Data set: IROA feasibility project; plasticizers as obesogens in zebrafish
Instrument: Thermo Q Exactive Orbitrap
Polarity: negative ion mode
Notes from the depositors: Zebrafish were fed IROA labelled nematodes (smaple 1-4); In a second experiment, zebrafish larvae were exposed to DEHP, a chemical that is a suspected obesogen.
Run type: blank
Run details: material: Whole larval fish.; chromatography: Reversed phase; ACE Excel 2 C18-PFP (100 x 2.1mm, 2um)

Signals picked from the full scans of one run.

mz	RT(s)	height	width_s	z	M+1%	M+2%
328.827	4	1.8e5	1	-	-	-
145.942	4	1.6e5	2	-	-	-
137.024	4	1.5e5	2	-	-	-
198.936	4	1.4e5	33	-	-	-
316.802	4	1.3e5	1	-	-	-
152.978	4	1.3e5	1	-	-	-
376.850	4	1.2e5	1	-	-	-
148.919	4	1.2e5	2	-	-	-
335.861	4	1.2e5	2	-	-	-
147.939	4	1.2e5	1	-	-	-
476.776	4	1.2e5	1	-	-	-
333.858	4	1.2e5	1	-	-	-
466.817	4	1.1e5	1	-	-	-
203.937	4	1.1e5	1	-	-	-
318.798	4	8.4e4	1	-	-	-
386.841	4	8.4e4	1	-	-	-
340.834	4	7.9e4	1	-	-	-
194.924	4	7.7e4	2	-	-	-
280.869	4	7.2e4	1	-	-	-
300.831	4	7.1e4	1	-	-	-
100.953	4	6.8e4	1	-	-	-
231.932	4	6.7e4	4	-	-	-
212.916	4	6.3e4	1	-	-	-
99.949	4	6.2e4	1	-	-	-
252.830	4	5.8e4	1	-	-	-
177.900	4	5.5e4	1	-	-	-
207.931	4	5.0e4	2	-	-	-
340.855	4	4.8e4	1	-	-	-
133.910	4	4.2e4	1	-	-	-
185.934	4	3.8e4	1	-	-	-
90.933	4	3.7e4	1	-	-	-
194.906	4	3.6e4	1	-	-	-
141.944	4	3.3e4	1	-	-	-
78.958	4	3.1e4	3	-	-	-
321.871	4	2.9e4	1	-	-	-
157.931	4	2.9e4	1	-	-	-
104.929	4	2.8e4	1	-	-	-
230.955	4	2.7e4	1	-	-	-
150.916	4	2.7e4	1	-	-	-
159.947	4	2.5e4	1	-	-	-
238.915	4	2.4e4	2	-	-	-
226.928	4	2.3e4	5	-	-	-
100.933	4	2.3e4	2	-	-	-
176.952	4	1.9e4	1	-	-	-
101.940	4	1.8e4	1	-	-	-
141.030	4	1.7e5	1	-	-	-
114.020	4	1.5e5	1	-	-	-
111.020	4	1.5e5	1	-	-	-
113.035	4	1.4e5	4	-	-	-
125.035	4	1.4e5	1	-	-	-
123.020	4	1.0e5	1	-	-	-
116.035	4	9.4e4	1	-	-	-
98.024	4	9.4e4	2	-	-	-
107.025	4	9.0e4	1	-	-	-
152.047	4	8.9e4	1	-	-	-
129.031	4	7.8e4	2	-	-	-
102.020	4	7.6e4	6	-	-	-
92.025	4	6.5e4	2	-	-	-
86.024	4	5.7e4	3	-	-	-
97.040	4	5.5e4	5	-	-	-
95.025	4	4.6e4	1	-	-	-
186.933	4	4.4e4	1	-	-	-
318.871	4	2.8e4	1	-	-	-
99.926	4	2.8e4	1	-	-	-
145.931	4	2.1e4	1	-	-	-
171.956	4	2.0e4	1	-	-	-
103.920	4	1.7e4	2	-	-	-
322.898	5	1.6e5	1	1	12	-
144.923	5	1.6e5	1	-	-	-
164.836	5	1.4e5	2	-	-	-
178.884	5	1.3e5	1	-	-	-
173.926	5	1.1e5	1	-	-	-
124.028	5	9.7e4	2	-	-	-
99.019	5	9.7e4	5	-	-	-
129.936	5	8.9e4	1	-	-	-
75.008	5	8.6e4	27	-	-	-
160.918	5	8.6e4	1	-	-	-
171.910	5	8.2e4	2	-	-	-
112.004	5	7.7e4	6	-	-	-
148.025	5	6.8e4	33	-	-	-
227.900	5	5.6e4	2	1	9	-
344.880	5	5.4e4	1	-	-	-
115.999	5	5.0e4	11	-	-	-
229.915	5	4.9e4	2	-	-	-
155.991	5	3.4e4	3	-	-	-
254.884	5	3.3e4	1	-	-	-
155.010	5	2.3e4	1	-	-	-
230.907	5	2.0e4	1	-	-	-
231.025	5	1.9e4	1	-	-	-
174.004	5	1.8e4	7	-	-	-
125.873	5	1.8e4	1	-	-	-
168.836	5	1.7e4	2	-	-	-
89.075	5	8.6e4	2	-	-	-
199.981	5	3.3e4	4	-	-	-
305.941	5	1.7e4	3	-	-	-
88.899	5	8.2e4	2	-	-	-
100.988	5	4.8e4	1	-	-	-
205.840	5	3.8e4	3	-	-	-
109.986	5	2.4e4	2	-	-	-
255.822	5	3.4e4	5	-	-	-
89.077	5	2.7e4	2	-	-	-
207.837	6	3.8e4	4	-	-	-
115.051	6	2.9e4	5	-	-	-
243.895	6	1.8e4	3	-	-	-
102.956	6	1.6e5	20	-	-	-
94.924	6	1.7e4	3	-	-	-
72.008	6	1.7e4	3	-	-	-
197.808	6	1.2e5	3	-	-	-
195.810	6	1.2e5	3	-	-	-
199.805	6	6.7e4	4	-	-	-
87.020	6	1.9e4	5	-	-	-
257.819	6	3.1e4	4	-	-	-
201.015	6	2.4e4	8	-	-	-
154.898	6	2.1e4	5	-	-	-
149.009	7	3.4e4	26	-	-	-
82.971	7	2.9e4	10	-	-	-
92.928	7	2.3e4	5	-	-	-
146.946	7	7.8e4	18	-	-	-
80.974	7	5.0e4	21	-	-	-
101.007	7	2.9e4	16	-	-	-
74.961	7	1.6e4	3	-	-	-
252.907	8	2.0e4	6	-	-	-
89.075	8	1.2e5	2	-	-	-
231.956	8	1.9e4	5	-	-	-
104.954	8	4.6e4	14	-	-	-
186.002	8	1.6e4	3	-	-	-
92.025	8	1.3e5	4	-	-	-
88.901	8	8.0e4	2	-	-	-
136.932	8	4.0e4	9	-	-	-
211.981	8	2.9e4	14	-	-	-
137.981	8	2.4e4	11	-	-	-
97.004	8	2.2e4	16	-	-	-
100.988	9	4.7e4	4	-	-	-
138.031	9	7.1e4	10	-	-	-
128.035	9	2.1e4	7	-	-	-
92.025	9	1.4e5	1	-	-	-
103.014	9	8.1e4	33	-	-	-
92.025	10	1.4e5	1	1	4	-
100.988	10	4.2e4	1	-	-	-
120.002	10	1.8e4	2	-	-	-
190.000	11	2.1e4	12	-	-	-
100.988	11	4.5e4	2	-	-	-
89.075	12	1.3e5	2	-	-	-
88.899	12	7.8e4	1	-	-	-
215.010	12	3.5e4	35	-	-	-
184.970	13	2.4e4	13	-	-	-
88.965	13	1.2e5	4	-	-	-
100.988	13	4.6e4	3	-	-	-
127.999	14	2.2e4	15	-	-	-
118.966	15	1.9e4	14	-	-	-
96.960	15	5.9e4	33	-	-	-
88.899	16	9.3e4	3	-	-	-
116.025	16	1.6e4	5	-	-	-
196.941	16	1.7e4	2	-	-	-
89.010	16	1.2e5	10	-	-	-
100.988	17	4.3e4	2	-	-	-
89.075	17	1.1e5	2	-	-	-
148.955	17	3.3e4	33	-	-	-
374.911	17	1.7e4	11	-	-	-
88.901	18	8.4e4	1	-	-	-
89.077	18	3.1e4	2	-	-	-
100.988	19	5.0e4	1	-	-	-
116.986	19	2.7e4	2	-	-	-
92.025	19	6.2e4	8	-	-	-
88.899	19	9.4e4	1	-	-	-
112.999	19	6.6e4	31	-	-	-
100.988	20	4.3e4	1	-	-	-
198.894	21	1.9e4	3	-	-	-
111.973	21	2.6e4	24	-	-	-
89.075	21	1.3e5	2	-	-	-
157.979	21	1.8e4	6	-	-	-
88.965	21	1.3e5	10	-	-	-
88.901	21	9.8e4	2	-	-	-
87.008	21	4.1e4	33	-	-	-
208.947	21	2.4e4	27	-	-	-
196.921	24	4.9e4	33	-	-	-
118.987	24	3.1e4	30	-	-	-
224.963	24	2.5e4	27	-	-	-
89.075	25	1.2e5	1	-	-	-
176.936	25	7.7e4	33	-	-	-
88.901	26	7.2e4	2	-	-	-
238.878	26	2.0e4	2	-	-	-
144.945	26	1.9e4	1	-	-	-
198.895	26	1.7e4	1	-	-	-
89.010	26	1.2e5	13	-	-	-
138.965	26	3.0e4	29	-	-	-
100.988	28	5.3e4	5	-	-	-
312.894	28	2.5e4	8	-	-	-
144.976	28	1.9e4	3	-	-	-
530.880	28	2.3e4	7	-	-	-
446.901	28	1.8e4	1	-	-	-
312.942	28	1.4e5	29	-	-	-
216.939	28	1.7e4	12	-	-	-
127.015	29	2.2e4	4	-	-	-
246.970	29	1.8e4	4	-	-	-
92.007	29	6.8e4	36	-	-	-
246.944	30	2.2e4	24	-	-	-
100.988	30	4.8e4	4	-	-	-
88.899	30	1.1e5	2	-	-	-
134.994	30	7.7e4	29	-	-	-
127.999	30	2.1e4	1	-	-	-
82.971	30	1.8e4	4	-	-	-
268.953	31	2.8e4	5	-	-	-
424.921	31	3.6e4	28	-	-	-
178.984	31	7.8e4	28	-	-	-
219.893	31	2.0e4	2	-	-	-
100.985	31	1.8e4	2	-	-	-
117.986	32	8.6e4	32	-	-	-
186.965	32	7.6e4	30	-	-	-
221.941	32	2.6e4	10	-	-	-
205.840	33	2.0e4	1	-	-	-
162.839	33	5.5e4	2	-	-	-
160.842	33	4.5e4	2	-	-	-
278.980	33	2.2e4	4	-	-	-
207.837	33	1.8e4	2	-	-	-
204.980	34	4.0e4	6	-	-	-
190.941	34	2.2e4	3	-	-	-
230.936	34	4.4e4	4	-	-	-
298.916	34	3.9e4	4	1	15	-
93.008	34	3.1e4	32	-	-	-
132.995	34	2.9e4	5	-	-	-
270.929	34	2.2e4	4	-	-	-
314.918	34	4.5e4	3	-	-	-
256.955	34	8.6e4	4	-	-	-
252.907	34	2.3e4	2	-	-	-
207.975	34	2.0e4	2	-	-	-
332.901	34	1.8e4	2	-	-	-
174.828	35	1.6e5	3	-	-	-
148.967	35	7.4e4	4	-	-	-
204.957	35	6.1e4	4	-	-	-
176.825	35	4.6e4	3	-	-	-
194.989	35	1.9e4	3	-	-	-
180.982	35	1.9e4	4	-	-	-
232.974	35	6.6e4	5	-	-	-
203.983	35	1.7e4	2	-	-	-
88.899	35	8.2e4	1	-	-	-
186.878	35	4.0e4	3	-	-	-
136.932	35	4.0e4	3	-	-	-
216.809	35	3.2e4	3	-	-	-
148.949	35	2.5e4	3	-	-	-
217.810	35	2.2e4	2	-	-	-
420.878	35	2.1e4	3	-	-	-
222.985	35	1.9e4	2	-	-	-
261.951	35	1.7e4	2	-	-	-
231.978	35	1.6e4	3	-	-	-
290.947	35	1.3e5	3	-	-	-
434.870	35	6.1e4	2	-	-	-
328.753	35	4.6e4	2	-	-	-
252.946	35	3.8e4	3	-	-	-
222.936	35	3.1e4	4	-	-	-
308.932	35	3.0e4	3	-	-	-
352.931	35	2.6e4	3	-	-	-
134.988	35	2.1e4	2	-	-	-
190.873	35	2.1e4	3	-	-	-
89.075	36	8.6e4	2	-	-	-
160.976	36	5.9e4	3	-	-	-
159.979	36	5.5e4	3	1	16	-
208.917	36	5.3e4	3	-	-	-
346.888	36	4.6e4	2	-	-	-
230.955	36	3.5e4	3	-	-	-
144.904	36	3.0e4	2	-	-	-
286.919	36	2.9e4	2	-	-	-
546.845	36	2.0e4	3	-	-	-
460.833	36	1.8e4	1	-	-	-
183.916	36	1.7e4	2	-	-	-
199.905	36	1.7e4	2	-	-	-
196.907	36	1.6e5	3	-	-	-
88.966	36	1.1e5	3	-	-	-
180.862	36	1.0e5	3	-	-	-
244.892	36	9.0e4	3	-	-	-
288.936	36	8.3e4	3	-	-	-
330.894	36	7.6e4	3	-	-	-
280.940	36	7.0e4	3	-	-	-
182.860	36	6.1e4	2	-	-	-
524.861	36	4.6e4	2	-	-	-
294.885	36	3.8e4	2	-	-	-
144.945	36	3.7e4	3	-	-	-
173.831	36	3.1e4	3	-	-	-
130.966	36	2.8e4	2	-	-	-
334.889	36	2.7e4	2	-	-	-
292.946	36	2.4e4	2	-	-	-
118.966	36	2.4e4	3	-	-	-
328.862	36	2.2e4	1	-	-	-
334.787	36	2.1e4	2	-	-	-
214.810	36	1.8e4	2	-	-	-
432.856	36	1.7e4	2	-	-	-
334.821	36	1.6e4	1	-	-	-
302.899	36	1.3e5	2	-	-	-
152.917	36	1.1e5	3	-	-	-
166.925	36	7.4e4	3	-	-	-
150.963	36	6.9e4	3	-	-	-
328.881	36	6.3e4	2	-	-	-
326.755	36	6.2e4	2	-	-	-
112.940	36	6.1e4	3	-	-	-
168.912	36	5.2e4	3	-	-	-
324.757	36	5.1e4	2	-	-	-
130.984	36	4.3e4	3	-	-	-
326.865	36	4.0e4	2	-	-	-
89.076	36	3.8e4	3	-	-	-
226.928	36	3.5e4	3	-	-	-
188.875	36	3.2e4	3	-	-	-
390.878	36	3.1e4	2	-	-	-
322.760	36	2.9e4	2	-	-	-
458.834	36	2.9e4	2	-	-	-
376.888	36	2.7e4	2	-	-	-
291.950	36	2.6e4	3	-	-	-
184.858	36	2.4e4	2	-	-	-
332.888	36	2.3e4	2	-	-	-
254.941	36	2.3e4	3	-	-	-
324.849	36	2.2e4	2	-	-	-
305.941	36	2.1e4	2	-	-	-
338.781	36	1.9e4	1	-	-	-
431.788	36	1.7e4	1	-	-	-
318.852	36	1.7e4	1	-	-	-
198.923	36	1.6e5	3	-	-	-
136.872	36	1.5e5	2	-	-	-
134.875	36	1.2e5	2	-	-	-
198.904	36	8.8e4	3	-	-	-
138.870	36	6.5e4	2	-	-	-
154.914	36	6.4e4	3	1	20	64
370.807	36	6.3e4	1	-	-	-
318.833	36	5.0e4	1	-	-	-
114.939	36	4.2e4	2	-	-	-
406.282	36	4.2e4	1	-	-	-
345.300	36	3.6e4	1	-	-	-
134.865	36	3.4e4	2	-	-	-
331.821	36	3.2e4	1	-	-	-
78.958	36	2.7e4	1	-	-	-
336.784	36	2.5e4	2	-	-	-
309.825	36	2.4e4	1	-	-	-
287.523	36	2.3e4	1	-	-	-
320.887	36	1.9e4	2	-	-	-
363.830	36	1.9e4	1	-	-	-
372.799	36	1.7e4	1	-	-	-
368.870	36	1.7e4	1	-	-	-
418.904	37	1.7e5	3	-	-	-
269.855	37	1.4e5	2	-	-	-
314.335	37	1.3e5	2	-	-	-
366.297	37	9.2e4	1	-	-	-
372.902	37	7.3e4	2	-	-	-
391.804	37	6.8e4	1	-	-	-
299.367	37	6.6e4	1	-	-	-
202.919	37	6.3e4	3	-	-	-
370.885	37	5.0e4	2	-	-	-
320.843	37	4.3e4	1	-	-	-
329.825	37	3.8e4	1	-	-	-
330.328	37	3.8e4	2	-	-	-
188.894	37	3.8e4	2	-	-	-
132.868	37	3.7e4	2	-	-	-
190.891	37	3.6e4	2	-	-	-
375.303	37	3.5e4	1	2	50	-
331.323	37	3.4e4	1	-	-	-
313.844	37	2.7e4	1	-	-	-
360.827	37	2.6e4	1	-	-	-
269.363	37	2.5e4	1	-	-	-
230.899	37	2.4e4	1	-	-	-
339.842	37	2.0e4	2	-	-	-
270.854	37	1.8e4	1	-	-	-
440.887	37	1.0e5	1	-	-	-
284.918	37	9.9e4	3	-	-	-
146.947	37	8.6e4	1	-	-	-
351.820	37	8.2e4	1	-	-	-
290.839	37	7.7e4	1	-	-	-
310.850	37	7.4e4	1	-	-	-
530.881	37	6.2e4	1	-	-	-
328.907	37	6.1e4	2	-	-	-
286.934	37	6.0e4	1	-	-	-
352.906	37	5.9e4	1	-	-	-
374.887	37	5.2e4	1	-	-	-
266.910	37	5.1e4	1	-	-	-
352.874	37	4.8e4	3	-	-	-
330.924	37	4.2e4	2	-	-	-
189.889	37	4.2e4	1	-	-	-
326.314	37	4.1e4	2	-	-	-
154.974	37	3.9e4	2	-	-	-
396.894	37	3.7e4	1	-	-	-
232.915	37	3.5e4	2	-	-	-
278.861	37	3.4e4	2	-	-	-
123.902	37	3.2e4	1	-	-	-
144.975	37	3.0e4	2	-	-	-
264.895	37	3.0e4	1	-	-	-
350.890	37	2.9e4	1	-	-	-
325.327	37	2.7e4	1	-	-	-
259.384	37	2.6e4	1	-	-	-
208.947	37	2.5e4	1	-	-	-
273.355	37	2.4e4	1	-	-	-
374.856	37	2.4e4	1	-	-	-
354.870	37	2.3e4	3	-	-	-
238.912	37	2.3e4	1	-	-	-
124.984	37	2.2e4	2	-	-	-
292.937	37	2.1e4	1	-	-	-
125.900	37	1.9e4	1	-	-	-
376.902	37	1.5e5	1	-	-	-
238.877	37	1.5e5	1	-	-	-
226.966	37	1.3e5	2	1	13	-
270.866	37	1.0e5	1	-	-	-
164.957	37	8.1e4	1	-	-	-
285.343	37	7.9e4	1	-	-	-
238.891	37	6.6e4	2	-	-	-
236.916	37	5.5e4	1	-	-	-
